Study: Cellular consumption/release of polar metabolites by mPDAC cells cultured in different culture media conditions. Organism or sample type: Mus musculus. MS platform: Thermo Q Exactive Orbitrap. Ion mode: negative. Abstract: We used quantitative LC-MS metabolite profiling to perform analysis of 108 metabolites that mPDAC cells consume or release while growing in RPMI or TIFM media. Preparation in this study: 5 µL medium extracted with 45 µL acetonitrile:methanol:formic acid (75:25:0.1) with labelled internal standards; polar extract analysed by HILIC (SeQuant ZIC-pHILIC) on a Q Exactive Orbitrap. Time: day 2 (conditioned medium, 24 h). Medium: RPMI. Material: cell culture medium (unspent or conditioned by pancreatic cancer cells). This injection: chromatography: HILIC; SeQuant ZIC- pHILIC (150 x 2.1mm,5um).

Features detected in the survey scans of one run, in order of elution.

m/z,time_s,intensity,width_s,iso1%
76.971,8,1.1e5,10,-
423.973,20,2.6e4,10,-
638.003,25,2.9e4,5,-
76.971,26,9.5e4,9,-
540.835,26,2.0e4,12,-
115.005,29,3.3e4,18,-
423.997,29,2.4e4,5,-
159.504,32,3.4e4,22,-
76.971,35,9.8e4,6,-
423.972,36,2.6e4,7,-
93.010,37,3.1e4,5,-
76.971,38,1.0e5,13,-
115.005,38,4.0e4,7,-
638.007,40,2.5e4,12,-
115.004,44,3.1e4,15,-
440.876,47,2.5e4,26,-
257.927,48,2.0e4,57,-
94.978,51,3.6e4,23,-
159.507,53,3.1e4,18,-
104.004,53,2.5e4,35,-
865.171,54,2.0e4,33,-
115.005,57,3.9e4,22,-
94.994,59,2.3e4,9,-
154.949,63,3.6e4,58,-
182.962,63,3.4e4,12,-
115.922,63,2.2e4,33,-
159.503,64,2.0e4,12,-
411.093,69,4.5e4,71,-
159.508,71,3.1e4,10,-
638.020,71,2.6e4,22,-
104.004,74,2.2e4,26,-
865.183,75,2.1e4,5,-
166.959,76,4.8e4,38,-
540.835,76,2.1e4,38,-
335.904,77,2.2e4,47,-
122.969,82,5.4e4,40,-
105.937,82,3.9e4,35,-
94.978,82,3.7e4,15,-
499.153,83,2.1e4,90,-
184.969,85,3.5e4,27,-
76.971,87,1.2e5,51,-
137.992,87,2.3e4,16,-
232.926,88,4.6e4,91,-
424.001,89,2.4e4,7,-
485.137,91,2.1e4,75,-
162.961,92,2.5e4,29,-
252.886,93,5.7e4,96,-
104.004,94,2.0e4,9,-
159.512,96,2.9e4,12,-
85.005,96,2.0e4,69,-
173.959,100,5.9e4,77,-
254.884,100,5.8e4,92,-
137.987,100,2.3e4,8,-
76.971,103,1.2e5,5,-
163.114,103,1.0e5,11,-
78.919,103,2.3e4,13,-
137.992,103,2.1e4,10,-
208.936,104,5.3e4,12,-
142.918,104,2.8e4,6,-
240.145,104,2.5e4,10,-
104.004,104,2.2e4,10,-
904.695,108,9.5e4,8,-
874.660,108,6.8e4,6,-
809.693,109,8.7e4,6,-
881.679,110,2.5e5,12,-
165.042,110,1.8e5,10,-
785.645,110,1.6e5,11,-
796.626,111,1.6e5,7,-
96.978,111,1.4e5,40,-
316.183,111,1.4e5,9,-
751.633,111,1.1e5,7,-
826.663,111,1.1e5,8,-
94.983,111,7.4e4,7,-
395.247,112,2.5e5,7,-
797.637,112,1.8e5,12,-
961.493,112,1.4e5,5,-
211.099,112,9.4e4,6,-
451.257,112,9.1e4,8,-
787.661,113,2.1e5,12,-
321.213,113,1.8e5,10,-
752.644,113,1.7e5,20,-
336.330,113,1.4e5,20,-
221.007,113,1.3e5,22,-
78.766,113,1.2e5,20,-
237.871,113,9.2e4,7,-
159.450,115,2.0e5,8,-
384.523,115,1.7e5,14,-
725.609,115,1.6e5,8,-
670.487,115,1.6e5,17,-
85.213,115,1.6e5,16,-
76.971,115,1.5e5,17,-
775.626,115,1.5e5,14,-
107.594,115,1.4e5,17,-
113.226,115,1.3e5,19,-
74.173,115,1.3e5,17,-
312.355,115,1.2e5,10,-
464.248,115,1.2e5,7,-
166.995,115,1.1e5,9,-
77.288,115,1.0e5,9,-
78.090,115,9.0e4,9,-
